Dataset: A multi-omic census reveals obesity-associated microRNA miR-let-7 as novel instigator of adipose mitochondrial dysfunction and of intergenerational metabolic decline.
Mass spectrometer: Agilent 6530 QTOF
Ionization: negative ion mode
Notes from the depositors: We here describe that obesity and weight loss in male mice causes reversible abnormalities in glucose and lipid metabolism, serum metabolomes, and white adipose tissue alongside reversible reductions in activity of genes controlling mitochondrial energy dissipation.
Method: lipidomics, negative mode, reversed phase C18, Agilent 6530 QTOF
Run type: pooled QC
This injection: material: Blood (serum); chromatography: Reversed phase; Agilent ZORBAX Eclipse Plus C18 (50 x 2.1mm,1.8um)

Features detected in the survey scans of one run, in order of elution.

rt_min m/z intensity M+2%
0.10 293.181 2.1e3 -
0.12 233.030 2.1e3 -
0.16 422.139 1.7e3 -
0.18 146.975 1.8e3 -
0.20 223.147 1.2e3 -
0.21 306.028 1.3e3 -
0.24 203.032 1.1e3 -
0.25 234.981 1.3e3 -
0.25 475.213 1.2e3 -
0.26 221.019 1.3e3 -
0.26 277.186 1.2e3 -
0.26 306.033 1.2e3 -
0.26 283.038 1.2e3 -
0.35 113.074 1.7e3 -
0.41 958.971 1.9e3 -
0.53 113.075 1.8e3 -
0.73 1040.032 2.6e3 -
0.73 1336.751 1.2e3 -
0.75 255.014 1.6e3 -
0.75 454.120 1.5e3 -
0.75 314.985 1.5e3 -
0.76 456.999 1.8e3 -
0.76 96.971 1.1e3 -
0.77 421.163 2.4e3 -
0.77 121.035 2.2e3 -
0.77 607.361 2.0e3 -
0.77 132.871 1.9e3 -
0.77 134.869 1.8e3 -
0.77 197.056 1.7e3 -
0.77 939.587 1.3e3 -
0.78 871.518 2.7e3 47
0.78 501.301 2.3e3 -
0.78 249.154 2.2e3 -
0.78 403.213 1.9e3 -
0.78 563.336 1.8e3 -
0.78 453.288 1.5e3 -
0.78 698.323 1.3e3 -
0.78 456.224 1.3e3 -
0.78 339.191 1.3e3 -
0.79 374.997 3.0e3 -
